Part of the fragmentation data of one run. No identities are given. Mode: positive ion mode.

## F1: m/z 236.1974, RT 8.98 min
| m/z | rel. int. |
|---|---|
| 109.100 | 31 |
| 121.105 | 37 |
| 124.088 | 100 |
| 133.102 | 53 |
| 134.103 | 36 |
| 138.127 | 30 |
| 150.130 | 45 |
| 177.167 | 40 |
| 217.160 | 42 |

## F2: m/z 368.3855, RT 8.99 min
| m/z | rel. int. |
|---|---|
| 81.069 | 16 |
| 99.079 | 12 |
| 144.135 | 9 |
| 172.172 | 11 |
| 177.052 | 10 |
| 205.060 | 6 |
| 309.260 | 7 |
| 331.334 | 8 |
| 351.273 | 10 |
| 366.363 | 9 |
| 368.387 | 100 |

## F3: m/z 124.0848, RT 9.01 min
| m/z | rel. int. |
|---|---|
| 83.058 | 11 |
| 124.086 | 100 |

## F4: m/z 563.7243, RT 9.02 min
| m/z | rel. int. |
|---|---|
| 99.080 | 13 |
| 153.099 | 8 |
| 233.171 | 8 |
| 244.167 | 10 |
| 263.039 | 8 |
| 281.297 | 11 |
| 282.279 | 100 |
| 283.275 | 9 |
| 299.305 | 12 |
| 309.326 | 10 |
| 310.314 | 47 |
| 311.314 | 22 |
| 327.333 | 19 |
| 561.327 | 37 |

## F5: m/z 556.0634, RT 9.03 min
| m/z | rel. int. |
|---|---|
| 87.046 | 30 |
| 108.085 | 25 |
| 117.090 | 85 |
| 175.131 | 100 |
| 203.130 | 34 |
| 204.150 | 49 |
| 233.173 | 53 |
| 244.169 | 38 |
| 291.218 | 38 |
| 302.220 | 52 |
| 338.917 | 25 |
| 553.543 | 28 |
| 553.856 | 39 |
| 554.428 | 43 |

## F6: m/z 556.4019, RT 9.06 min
| m/z | rel. int. |
|---|---|
| 81.030 | 42 |
| 87.042 | 35 |
| 115.083 | 25 |
| 117.092 | 86 |
| 175.130 | 100 |
| 186.126 | 66 |
| 195.809 | 21 |
| 215.142 | 37 |
| 225.104 | 31 |
| 233.173 | 60 |
| 536.880 | 21 |
| 553.365 | 22 |
| 553.407 | 43 |
| 554.421 | 28 |

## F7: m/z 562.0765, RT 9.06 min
| m/z | rel. int. |
|---|---|
| 137.133 | 11 |
| 175.133 | 14 |
| 215.145 | 10 |
| 279.240 | 14 |
| 281.299 | 12 |
| 282.279 | 100 |
| 283.284 | 24 |
| 299.301 | 10 |
| 302.203 | 9 |
| 309.326 | 17 |
| 310.309 | 45 |
| 327.337 | 21 |
| 559.384 | 30 |
| 560.379 | 17 |

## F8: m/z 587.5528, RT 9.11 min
| m/z | rel. int. |
|---|---|
| 87.044 | 7 |
| 117.091 | 12 |
| 173.121 | 8 |
| 199.163 | 6 |
| 251.045 | 7 |
| 252.271 | 8 |
| 298.182 | 6 |
| 321.248 | 7 |
| 334.246 | 7 |
| 348.272 | 7 |
| 352.031 | 7 |
| 558.015 | 13 |
| 585.475 | 12 |
| 587.555 | 100 |

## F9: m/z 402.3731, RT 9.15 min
| m/z | rel. int. |
|---|---|
| 97.103 | 5 |
| 99.043 | 4 |
| 107.085 | 4 |
| 132.078 | 7 |
| 150.090 | 17 |
| 209.081 | 4 |
| 211.079 | 4 |
| 268.282 | 5 |
| 299.165 | 4 |
| 312.195 | 4 |
| 377.998 | 6 |
| 400.271 | 3 |
| 400.314 | 6 |
| 402.376 | 100 |

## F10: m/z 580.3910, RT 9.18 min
| m/z | rel. int. |
|---|---|
| 81.031 | 17 |
| 117.090 | 15 |
| 215.139 | 10 |
| 227.200 | 24 |
| 240.880 | 10 |
| 244.162 | 11 |
| 255.229 | 18 |
| 262.140 | 12 |
| 282.277 | 14 |
| 523.250 | 10 |
| 569.905 | 12 |
| 577.910 | 13 |
| 578.415 | 17 |
| 580.393 | 100 |

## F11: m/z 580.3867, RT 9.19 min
| m/z | rel. int. |
|---|---|
| 101.095 | 13 |
| 117.094 | 31 |
| 175.132 | 12 |
| 186.125 | 12 |
| 227.205 | 11 |
| 255.232 | 23 |
| 274.951 | 10 |
| 310.314 | 12 |
| 535.537 | 10 |
| 577.365 | 10 |
| 577.404 | 9 |
| 577.449 | 15 |
| 578.418 | 27 |
| 580.387 | 100 |

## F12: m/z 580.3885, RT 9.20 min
| m/z | rel. int. |
|---|---|
| 87.040 | 10 |
| 117.090 | 8 |
| 175.134 | 10 |
| 186.125 | 13 |
| 227.203 | 11 |
| 255.235 | 21 |
| 273.186 | 13 |
| 282.279 | 18 |
| 296.261 | 10 |
| 310.310 | 10 |
| 331.234 | 9 |
| 577.386 | 9 |
| 578.377 | 9 |
| 580.389 | 100 |

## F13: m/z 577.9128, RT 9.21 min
| m/z | rel. int. |
|---|---|
| 87.044 | 56 |
| 117.092 | 100 |
| 175.133 | 51 |
| 215.149 | 88 |
| 227.200 | 50 |
| 255.233 | 61 |
| 256.235 | 36 |
| 297.259 | 28 |
| 324.295 | 40 |
| 337.222 | 26 |
| 429.281 | 31 |
| 575.355 | 41 |
| 575.397 | 59 |
| 577.912 | 77 |

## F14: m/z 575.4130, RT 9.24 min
| m/z | rel. int. |
|---|---|
| 81.033 | 23 |
| 101.057 | 26 |
| 117.090 | 100 |
| 175.138 | 54 |
| 186.124 | 47 |
| 215.147 | 44 |
| 234.177 | 23 |
| 244.168 | 19 |
| 273.181 | 19 |
| 282.281 | 30 |
| 291.222 | 29 |
| 490.018 | 23 |
| 573.364 | 74 |
| 573.525 | 61 |

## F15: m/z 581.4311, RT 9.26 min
| m/z | rel. int. |
|---|---|
| 87.046 | 32 |
| 97.099 | 16 |
| 101.102 | 30 |
| 117.090 | 100 |
| 175.132 | 46 |
| 186.127 | 33 |
| 215.147 | 24 |
| 227.202 | 16 |
| 267.181 | 24 |
| 283.266 | 19 |
| 310.306 | 22 |
| 562.473 | 19 |
| 579.353 | 18 |
| 579.552 | 18 |

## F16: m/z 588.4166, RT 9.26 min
| m/z | rel. int. |
|---|---|
| 133.086 | 29 |
| 175.134 | 45 |
| 227.196 | 42 |
| 233.176 | 35 |
| 267.176 | 39 |
| 268.931 | 32 |
| 310.315 | 33 |
| 311.336 | 32 |
| 311.941 | 30 |
| 334.236 | 67 |
| 348.260 | 32 |
| 371.740 | 31 |
| 558.016 | 100 |
| 586.044 | 51 |

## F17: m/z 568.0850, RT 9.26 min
| m/z | rel. int. |
|---|---|
| 99.080 | 4 |
| 117.089 | 5 |
| 281.297 | 17 |
| 282.280 | 96 |
| 283.284 | 20 |
| 299.306 | 12 |
| 300.310 | 6 |
| 309.330 | 13 |
| 310.312 | 100 |
| 311.312 | 19 |
| 312.318 | 4 |
| 327.337 | 18 |
| 565.568 | 63 |
| 566.571 | 29 |

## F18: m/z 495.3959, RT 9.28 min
| m/z | rel. int. |
|---|---|
| 80.976 | 11 |
| 87.046 | 17 |
| 98.984 | 100 |
| 116.991 | 11 |
| 175.119 | 10 |
| 175.154 | 14 |
| 203.127 | 9 |
| 238.252 | 21 |
| 252.268 | 22 |
| 267.171 | 19 |
| 297.209 | 10 |
| 435.365 | 18 |
| 457.335 | 14 |
| 479.209 | 9 |

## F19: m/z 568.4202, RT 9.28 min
| m/z | rel. int. |
|---|---|
| 117.089 | 7 |
| 175.133 | 3 |
| 281.295 | 16 |
| 282.280 | 100 |
| 283.281 | 34 |
| 299.306 | 16 |
| 300.311 | 4 |
| 309.325 | 17 |
| 310.311 | 87 |
| 311.314 | 23 |
| 327.340 | 18 |
| 328.341 | 3 |
| 565.567 | 100 |
| 566.573 | 37 |

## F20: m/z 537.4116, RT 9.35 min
| m/z | rel. int. |
|---|---|
| 153.132 | 12 |
| 198.907 | 16 |
| 204.123 | 7 |
| 210.102 | 8 |
| 254.257 | 15 |
| 281.292 | 7 |
| 282.280 | 94 |
| 298.240 | 11 |
| 299.306 | 15 |
| 326.829 | 9 |
| 353.307 | 8 |
| 499.285 | 11 |
| 509.420 | 8 |
| 537.418 | 100 |

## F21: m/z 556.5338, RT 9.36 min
| m/z | rel. int. |
|---|---|
| 87.046 | 100 |
| 124.088 | 98 |
| 188.101 | 34 |
| 203.129 | 47 |
| 204.129 | 44 |
| 240.267 | 43 |
| 270.277 | 69 |
| 355.197 | 35 |
| 520.510 | 56 |
| 536.506 | 41 |
| 538.530 | 94 |
| 553.427 | 38 |
| 554.412 | 40 |
| 554.438 | 53 |

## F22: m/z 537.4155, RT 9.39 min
| m/z | rel. int. |
|---|---|
| 99.114 | 11 |
| 125.062 | 10 |
| 171.084 | 8 |
| 198.902 | 11 |
| 230.006 | 7 |
| 250.255 | 8 |
| 282.280 | 93 |
| 283.280 | 15 |
| 299.306 | 9 |
| 309.100 | 8 |
| 363.166 | 10 |
| 504.322 | 8 |
| 535.276 | 11 |
| 537.413 | 100 |

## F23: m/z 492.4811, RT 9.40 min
| m/z | rel. int. |
|---|---|
| 98.984 | 100 |
| 117.090 | 8 |
| 156.138 | 9 |
| 167.097 | 9 |
| 187.038 | 9 |
| 192.135 | 8 |
| 225.239 | 12 |
| 236.242 | 14 |
| 264.264 | 16 |
| 267.177 | 10 |
| 282.815 | 11 |
| 291.813 | 14 |
| 435.361 | 26 |
| 492.482 | 18 |

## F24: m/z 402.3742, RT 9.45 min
| m/z | rel. int. |
|---|---|
| 85.031 | 3 |
| 95.082 | 4 |
| 133.087 | 4 |
| 133.107 | 6 |
| 154.124 | 5 |
| 161.136 | 5 |
| 187.144 | 4 |
| 217.196 | 5 |
| 233.228 | 4 |
| 278.243 | 4 |
| 389.705 | 4 |
| 400.278 | 5 |
| 400.320 | 5 |
| 402.376 | 100 |

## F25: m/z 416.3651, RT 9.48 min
| m/z | rel. int. |
|---|---|
| 123.075 | 4 |
| 135.106 | 4 |
| 150.067 | 10 |
| 151.075 | 100 |
| 152.080 | 16 |
| 163.073 | 6 |
| 165.090 | 6 |
| 177.092 | 10 |
| 191.104 | 28 |
| 192.108 | 5 |
| 230.956 | 4 |
| 397.228 | 5 |
| 414.306 | 15 |
| 416.364 | 100 |

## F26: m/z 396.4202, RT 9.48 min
| m/z | rel. int. |
|---|---|
| 88.076 | 4 |
| 97.051 | 3 |
| 115.081 | 5 |
| 159.115 | 4 |
| 186.860 | 5 |
| 195.123 | 4 |
| 228.236 | 3 |
| 256.256 | 3 |
| 261.253 | 3 |
| 284.290 | 3 |
| 287.281 | 5 |
| 295.191 | 3 |
| 377.319 | 3 |
| 396.423 | 100 |

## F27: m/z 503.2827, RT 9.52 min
| m/z | rel. int. |
|---|---|
| 87.053 | 6 |
| 158.904 | 7 |
| 167.070 | 6 |
| 353.227 | 7 |
| 373.181 | 8 |
| 457.287 | 13 |
| 458.273 | 9 |
| 485.342 | 8 |
| 494.150 | 12 |
| 501.332 | 8 |
| 501.362 | 11 |
| 503.284 | 100 |

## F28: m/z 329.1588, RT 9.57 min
| m/z | rel. int. |
|---|---|
| 91.054 | 6 |
| 133.088 | 8 |
| 210.863 | 5 |
| 277.210 | 4 |
| 281.898 | 4 |
| 327.169 | 5 |
| 329.157 | 100 |

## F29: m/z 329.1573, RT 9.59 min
| m/z | rel. int. |
|---|---|
| 103.051 | 7 |
| 155.083 | 7 |
| 171.992 | 8 |
| 212.149 | 7 |
| 245.883 | 7 |
| 263.885 | 6 |
| 281.915 | 8 |
| 283.161 | 6 |
| 284.295 | 10 |
| 285.130 | 10 |
| 310.324 | 10 |
| 327.175 | 6 |
| 327.218 | 16 |
| 329.156 | 100 |

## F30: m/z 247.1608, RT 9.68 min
| m/z | rel. int. |
|---|---|
| 80.949 | 8 |
| 107.058 | 5 |
| 113.058 | 7 |
| 124.087 | 100 |
| 137.956 | 6 |
| 149.083 | 3 |
| 165.113 | 6 |
| 183.081 | 6 |
| 189.120 | 7 |
| 206.131 | 9 |

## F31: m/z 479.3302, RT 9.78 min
| m/z | rel. int. |
|---|---|
| 80.949 | 12 |
| 91.037 | 9 |
| 98.983 | 14 |
| 99.988 | 9 |
| 103.074 | 9 |
| 124.933 | 8 |
| 184.888 | 8 |
| 223.096 | 8 |
| 267.103 | 8 |
| 267.171 | 8 |
| 268.171 | 8 |
| 311.175 | 9 |
| 418.342 | 8 |
| 479.326 | 100 |

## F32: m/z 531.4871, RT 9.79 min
| m/z | rel. int. |
|---|---|
| 119.086 | 8 |
| 158.985 | 5 |
| 192.901 | 5 |
| 198.900 | 6 |
| 309.274 | 10 |
| 318.791 | 8 |
| 354.995 | 8 |
| 363.775 | 6 |
| 411.161 | 7 |
| 450.982 | 5 |
| 471.797 | 6 |
| 528.387 | 16 |
| 528.858 | 12 |
| 531.489 | 100 |

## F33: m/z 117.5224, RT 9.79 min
| m/z | rel. int. |
|---|---|
| 116.973 | 100 |
| 117.068 | 17 |

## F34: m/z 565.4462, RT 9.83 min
| m/z | rel. int. |
|---|---|
| 132.104 | 9 |
| 282.281 | 24 |
| 283.283 | 14 |
| 284.304 | 5 |
| 299.306 | 5 |
| 310.313 | 23 |
| 326.269 | 17 |
| 344.278 | 9 |
| 385.210 | 5 |
| 516.322 | 5 |
| 562.332 | 10 |
| 563.365 | 13 |
| 563.450 | 6 |
| 565.445 | 100 |

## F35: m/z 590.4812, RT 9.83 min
| m/z | rel. int. |
|---|---|
| 115.076 | 21 |
| 258.190 | 19 |
| 289.160 | 17 |
| 327.341 | 31 |
| 328.348 | 29 |
| 377.391 | 17 |
| 418.989 | 18 |
| 419.259 | 17 |
| 475.821 | 19 |
| 531.387 | 19 |
| 587.280 | 17 |
| 587.449 | 22 |
| 587.549 | 100 |
| 588.542 | 74 |

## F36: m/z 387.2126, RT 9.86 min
| m/z | rel. int. |
|---|---|
| 137.098 | 17 |
| 222.150 | 20 |
| 251.926 | 21 |
| 255.123 | 11 |
| 269.142 | 11 |
| 283.149 | 12 |
| 284.812 | 12 |
| 304.981 | 14 |
| 341.190 | 26 |
| 359.983 | 15 |
| 385.206 | 24 |
| 385.255 | 100 |
| 385.291 | 63 |
| 385.346 | 17 |

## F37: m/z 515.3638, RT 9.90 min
| m/z | rel. int. |
|---|---|
| 121.099 | 5 |
| 190.907 | 5 |
| 233.177 | 5 |
| 252.048 | 5 |
| 256.269 | 8 |
| 350.189 | 5 |
| 401.199 | 5 |
| 431.187 | 5 |
| 448.017 | 6 |
| 492.006 | 5 |
| 512.492 | 5 |
| 513.296 | 5 |
| 513.344 | 5 |
| 515.359 | 100 |

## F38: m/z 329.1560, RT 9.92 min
| m/z | rel. int. |
|---|---|
| 90.979 | 7 |
| 148.091 | 14 |
| 219.952 | 7 |
| 225.104 | 10 |
| 236.178 | 13 |
| 245.879 | 7 |
| 258.949 | 11 |
| 279.895 | 7 |
| 283.156 | 14 |
| 286.921 | 9 |
| 307.099 | 9 |
| 327.122 | 9 |
| 327.224 | 8 |
| 329.157 | 100 |

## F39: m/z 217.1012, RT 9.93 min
| m/z | rel. int. |
|---|---|
| 90.973 | 10 |
| 135.926 | 8 |
| 158.998 | 7 |
| 175.961 | 7 |
| 199.097 | 6 |
| 217.104 | 100 |

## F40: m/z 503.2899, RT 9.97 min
| m/z | rel. int. |
|---|---|
| 187.153 | 49 |
| 203.063 | 56 |
| 264.269 | 64 |
| 283.266 | 47 |
| 294.056 | 33 |
| 309.231 | 42 |
| 333.142 | 51 |
| 335.080 | 47 |
| 371.165 | 44 |
| 427.132 | 38 |
| 456.982 | 38 |
| 457.967 | 40 |
| 500.366 | 65 |
| 501.343 | 100 |

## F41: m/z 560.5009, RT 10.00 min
| m/z | rel. int. |
|---|---|
| 87.047 | 16 |
| 134.090 | 14 |
| 158.966 | 12 |
| 163.148 | 18 |
| 190.904 | 18 |
| 194.158 | 10 |
| 251.166 | 27 |
| 257.737 | 11 |
| 321.144 | 19 |
| 389.097 | 20 |
| 457.275 | 14 |
| 525.997 | 11 |
| 557.359 | 12 |
| 560.508 | 100 |

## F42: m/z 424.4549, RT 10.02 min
| m/z | rel. int. |
|---|---|
| 85.095 | 3 |
| 90.976 | 3 |
| 135.974 | 3 |
| 183.213 | 3 |
| 191.122 | 3 |
| 200.199 | 9 |
| 223.112 | 6 |
| 228.229 | 6 |
| 239.144 | 3 |
| 258.890 | 4 |
| 353.986 | 3 |
| 377.327 | 4 |
| 388.170 | 3 |
| 424.451 | 100 |

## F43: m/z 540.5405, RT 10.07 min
| m/z | rel. int. |
|---|---|
| 242.244 | 15 |
| 264.268 | 60 |
| 265.266 | 19 |
| 270.274 | 32 |
| 281.296 | 20 |
| 282.284 | 66 |
| 520.508 | 77 |
| 521.511 | 24 |
| 522.523 | 57 |
| 523.517 | 25 |
| 524.532 | 15 |
| 537.542 | 29 |
| 538.534 | 30 |
| 540.538 | 100 |

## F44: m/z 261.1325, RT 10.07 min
| m/z | rel. int. |
|---|---|
| 172.990 | 9 |
| 191.907 | 6 |
| 205.040 | 7 |
| 228.893 | 8 |
| 256.888 | 5 |
| 259.108 | 6 |
| 261.131 | 100 |

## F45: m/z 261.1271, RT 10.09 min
| m/z | rel. int. |
|---|---|
| 138.103 | 7 |
| 175.059 | 6 |
| 189.166 | 4 |
| 202.946 | 3 |
| 215.092 | 4 |
| 229.145 | 4 |
| 236.870 | 4 |
| 238.883 | 4 |
| 251.920 | 6 |
| 261.131 | 100 |

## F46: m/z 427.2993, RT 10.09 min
| m/z | rel. int. |
|---|---|
| 93.062 | 5 |
| 123.045 | 5 |
| 132.987 | 5 |
| 140.066 | 4 |
| 175.034 | 5 |
| 190.899 | 7 |
| 192.999 | 4 |
| 272.007 | 4 |
| 337.280 | 4 |
| 407.169 | 4 |
| 424.451 | 12 |
| 425.290 | 6 |
| 425.454 | 20 |
| 427.303 | 100 |

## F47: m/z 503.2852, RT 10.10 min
| m/z | rel. int. |
|---|---|
| 114.030 | 8 |
| 170.878 | 9 |
| 259.027 | 8 |
| 268.978 | 7 |
| 320.398 | 9 |
| 399.233 | 8 |
| 435.185 | 6 |
| 457.279 | 6 |
| 466.995 | 8 |
| 500.483 | 10 |
| 501.307 | 13 |
| 501.345 | 9 |
| 501.380 | 7 |
| 503.280 | 100 |

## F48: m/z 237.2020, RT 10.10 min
| m/z | rel. int. |
|---|---|
| 90.976 | 8 |
| 95.085 | 13 |
| 105.064 | 11 |
| 115.052 | 12 |
| 133.099 | 28 |
| 138.130 | 9 |
| 147.113 | 18 |
| 150.126 | 11 |
| 162.125 | 11 |
| 163.116 | 16 |
| 191.186 | 13 |
| 219.086 | 10 |
| 219.175 | 37 |
| 237.205 | 100 |

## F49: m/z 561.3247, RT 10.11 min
| m/z | rel. int. |
|---|---|
| 248.184 | 8 |
| 261.231 | 7 |
| 267.231 | 8 |
| 279.230 | 8 |
| 282.284 | 15 |
| 310.310 | 22 |
| 416.247 | 8 |
| 457.280 | 11 |
| 479.331 | 16 |
| 515.304 | 9 |
| 532.329 | 7 |
| 559.379 | 100 |
| 559.514 | 41 |
| 561.322 | 81 |

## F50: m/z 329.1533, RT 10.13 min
| m/z | rel. int. |
|---|---|
| 90.976 | 10 |
| 158.959 | 18 |
| 175.147 | 11 |
| 229.103 | 9 |
| 240.876 | 11 |
| 244.986 | 10 |
| 248.861 | 10 |
| 261.139 | 10 |
| 283.144 | 17 |
| 290.816 | 11 |
| 310.313 | 11 |
| 327.216 | 15 |
| 327.385 | 12 |
| 329.157 | 100 |

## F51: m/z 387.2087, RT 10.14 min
| m/z | rel. int. |
|---|---|
| 168.810 | 17 |
| 169.127 | 22 |
| 194.134 | 25 |
| 200.066 | 17 |
| 217.034 | 16 |
| 217.087 | 17 |
| 284.154 | 18 |
| 285.159 | 16 |
| 297.030 | 22 |
| 322.332 | 17 |
| 341.183 | 22 |
| 368.265 | 17 |
| 385.256 | 100 |
| 385.287 | 69 |

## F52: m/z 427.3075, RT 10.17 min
| m/z | rel. int. |
|---|---|
| 115.050 | 5 |
| 140.906 | 5 |
| 165.093 | 6 |
| 219.141 | 4 |
| 246.091 | 5 |
| 258.904 | 4 |
| 265.225 | 5 |
| 277.293 | 6 |
| 356.797 | 6 |
| 365.173 | 5 |
| 370.140 | 4 |
| 386.997 | 4 |
| 422.979 | 4 |
| 427.302 | 100 |

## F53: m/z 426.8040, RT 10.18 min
| m/z | rel. int. |
|---|---|
| 83.011 | 61 |
| 91.977 | 50 |
| 107.968 | 56 |
| 134.090 | 63 |
| 139.989 | 46 |
| 165.092 | 100 |
| 166.089 | 37 |
| 171.139 | 50 |
| 197.245 | 67 |
| 206.129 | 35 |
| 229.078 | 59 |
| 369.006 | 59 |
| 424.265 | 43 |
| 424.408 | 39 |

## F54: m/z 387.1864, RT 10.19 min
| m/z | rel. int. |
|---|---|
| 89.060 | 20 |
| 115.955 | 17 |
| 133.975 | 21 |
| 168.077 | 19 |
| 188.908 | 16 |
| 204.972 | 15 |
| 283.156 | 32 |
| 284.162 | 20 |
| 304.994 | 18 |
| 311.173 | 16 |
| 341.198 | 48 |
| 347.194 | 16 |
| 385.260 | 100 |
| 385.297 | 49 |

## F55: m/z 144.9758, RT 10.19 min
| m/z | rel. int. |
|---|---|
| 117.066 | 2 |
| 117.959 | 3 |
| 117.980 | 14 |
| 119.970 | 4 |
| 121.966 | 100 |
| 131.962 | 15 |
| 135.964 | 3 |

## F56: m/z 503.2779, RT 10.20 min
| m/z | rel. int. |
|---|---|
| 123.073 | 6 |
| 137.098 | 6 |
| 205.003 | 4 |
| 237.157 | 8 |
| 332.212 | 5 |
| 336.106 | 4 |
| 347.339 | 8 |
| 348.994 | 4 |
| 395.207 | 6 |
| 399.228 | 8 |
| 445.243 | 8 |
| 457.280 | 22 |
| 458.272 | 5 |
| 503.283 | 100 |

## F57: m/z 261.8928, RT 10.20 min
| m/z | rel. int. |
|---|---|
| 90.973 | 100 |
| 133.973 | 59 |
| 183.955 | 57 |
| 234.190 | 68 |
| 245.111 | 70 |
| 256.887 | 62 |

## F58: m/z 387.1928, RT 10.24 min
| m/z | rel. int. |
|---|---|
| 83.086 | 31 |
| 87.042 | 19 |
| 158.974 | 28 |
| 175.095 | 19 |
| 233.192 | 21 |
| 260.122 | 22 |
| 278.296 | 18 |
| 341.196 | 77 |
| 341.973 | 20 |
| 342.190 | 25 |
| 347.902 | 19 |
| 371.212 | 19 |
| 385.259 | 87 |
| 385.293 | 100 |

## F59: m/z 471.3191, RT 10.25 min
| m/z | rel. int. |
|---|---|
| 134.019 | 5 |
| 216.985 | 4 |
| 256.019 | 7 |
| 263.203 | 5 |
| 358.126 | 10 |
| 365.206 | 4 |
| 394.437 | 8 |
| 414.887 | 9 |
| 426.288 | 4 |
| 429.025 | 6 |
| 432.989 | 5 |
| 442.335 | 5 |
| 468.339 | 6 |
| 471.325 | 100 |

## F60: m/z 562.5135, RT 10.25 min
| m/z | rel. int. |
|---|---|
| 194.884 | 9 |
| 226.965 | 14 |
| 258.950 | 9 |
| 305.131 | 10 |
| 310.311 | 33 |
| 396.943 | 10 |
| 514.930 | 11 |
| 515.331 | 13 |
| 530.531 | 14 |
| 559.383 | 100 |
| 559.520 | 47 |
| 560.309 | 10 |
| 560.387 | 63 |
| 560.522 | 28 |

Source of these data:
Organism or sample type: Homo sapiens
MS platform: maXis
Study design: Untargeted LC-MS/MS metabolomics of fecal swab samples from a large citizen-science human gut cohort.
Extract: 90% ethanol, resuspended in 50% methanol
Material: feces
Data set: AmericanGut3K dataset
